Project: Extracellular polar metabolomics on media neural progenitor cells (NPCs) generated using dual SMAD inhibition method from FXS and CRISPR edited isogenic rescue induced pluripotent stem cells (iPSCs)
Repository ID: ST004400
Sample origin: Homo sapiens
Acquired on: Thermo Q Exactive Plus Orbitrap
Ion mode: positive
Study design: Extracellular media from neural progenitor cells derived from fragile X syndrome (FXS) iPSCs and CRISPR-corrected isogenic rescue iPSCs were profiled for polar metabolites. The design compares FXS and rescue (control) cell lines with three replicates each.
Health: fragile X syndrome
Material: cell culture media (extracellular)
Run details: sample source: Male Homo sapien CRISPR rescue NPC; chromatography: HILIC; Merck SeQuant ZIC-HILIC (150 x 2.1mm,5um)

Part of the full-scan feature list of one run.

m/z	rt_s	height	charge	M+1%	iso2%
230.149	298	9.5e4	-	-	-
150.077	299	3.4e5	-	-	-
139.086	299	3.1e5	-	-	-
162.112	299	2.7e5	-	-	-
133.097	299	2.4e5	-	-	-
277.113	299	2.0e5	-	-	-
214.143	299	1.6e5	-	-	-
179.117	299	1.5e5	-	-	-
265.121	299	1.0e5	-	-	-
204.123	299	9.5e4	-	-	-
254.159	299	8.8e4	-	-	-
142.105	299	8.7e4	-	-	-
132.065	299	8.6e4	-	-	-
150.091	299	8.0e4	-	-	-
223.107	299	7.9e4	-	-	-
183.076	299	6.6e4	-	-	-
88.112	301	4.7e5	-	-	-
96.081	301	2.7e5	-	-	-
110.060	301	2.7e5	-	-	-
145.097	301	2.6e5	-	-	-
232.040	301	2.4e5	-	-	-
238.071	301	2.3e5	-	-	-
153.102	301	2.2e5	-	-	-
125.107	301	2.1e5	-	-	-
275.103	301	1.5e5	-	-	-
118.091	301	1.4e5	-	-	-
222.112	301	1.1e5	-	-	-
673.340	301	7.4e4	-	-	-
146.081	302	3.4e5	-	-	-
137.071	302	2.6e5	-	-	-
137.059	302	2.3e5	-	-	-
148.087	302	1.3e5	-	-	-
160.062	302	1.1e5	-	-	-
190.097	302	1.1e5	-	-	-
138.055	302	1.1e5	-	-	-
179.092	302	8.7e4	-	-	-
717.365	302	6.1e4	-	-	-
211.107	304	1.8e5	-	-	-
105.122	304	1.0e5	-	-	-
119.086	304	9.5e4	-	-	-
166.134	304	8.3e4	-	-	-
170.092	304	6.8e4	-	-	-
159.028	304	6.6e4	-	-	-
379.136	304	6.4e4	-	-	-
225.131	305	2.1e5	-	-	-
123.092	305	1.8e5	-	-	-
131.082	305	1.3e5	-	-	-
178.086	305	7.5e4	-	-	-
266.053	307	4.0e5	-	-	-
455.188	307	3.8e5	-	-	-
228.097	307	3.3e5	-	-	-
114.103	307	2.6e5	-	-	-
332.192	307	1.2e5	-	-	-
293.170	307	1.2e5	-	-	-
128.954	307	1.1e5	-	-	-
173.092	307	1.0e5	-	-	-
130.106	307	8.1e4	-	-	-
207.017	307	7.2e4	-	-	-
169.097	308	3.8e5	-	-	-
113.048	308	1.1e5	-	-	-
197.092	308	1.0e5	-	-	-
164.037	308	9.7e4	-	-	-
200.176	308	8.6e4	-	-	-
146.027	309	1.3e5	-	-	-
135.092	309	8.5e4	-	-	-
136.056	309	6.8e4	-	-	-
335.109	309	5.9e4	-	-	-
208.144	311	4.7e5	-	-	-
416.373	311	4.2e5	-	-	-
428.275	311	4.2e5	-	-	-
158.154	311	4.2e5	-	-	-
140.082	311	3.9e5	-	-	-
110.071	311	3.9e5	-	-	-
85.076	311	3.8e5	-	-	-
230.140	311	3.7e5	-	-	-
102.092	311	3.6e5	-	-	-
212.118	311	3.5e5	-	-	-
237.196	311	3.3e5	-	-	-
165.113	311	3.2e5	-	-	-
89.108	311	3.1e5	-	-	-
194.092	311	2.8e5	-	-	-
150.112	311	2.8e5	-	-	-
136.087	311	2.7e5	-	-	-
71.061	311	2.6e5	-	-	-
151.097	311	2.5e5	-	-	-
241.154	311	2.5e5	-	-	-
155.081	311	2.4e5	-	-	-
196.133	311	2.4e5	-	-	-
114.128	311	2.4e5	-	-	-
164.067	311	2.3e5	-	-	-
137.082	311	2.3e5	-	-	-
187.108	311	2.3e5	-	-	-
193.133	311	2.2e5	-	-	-
128.118	311	2.2e5	-	-	-
101.108	311	2.2e5	-	-	-
142.097	311	2.1e5	-	-	-
156.113	311	2.1e5	-	-	-
284.196	311	2.0e5	-	-	-
372.318	311	2.0e5	-	-	-
231.134	311	2.0e5	-	-	-
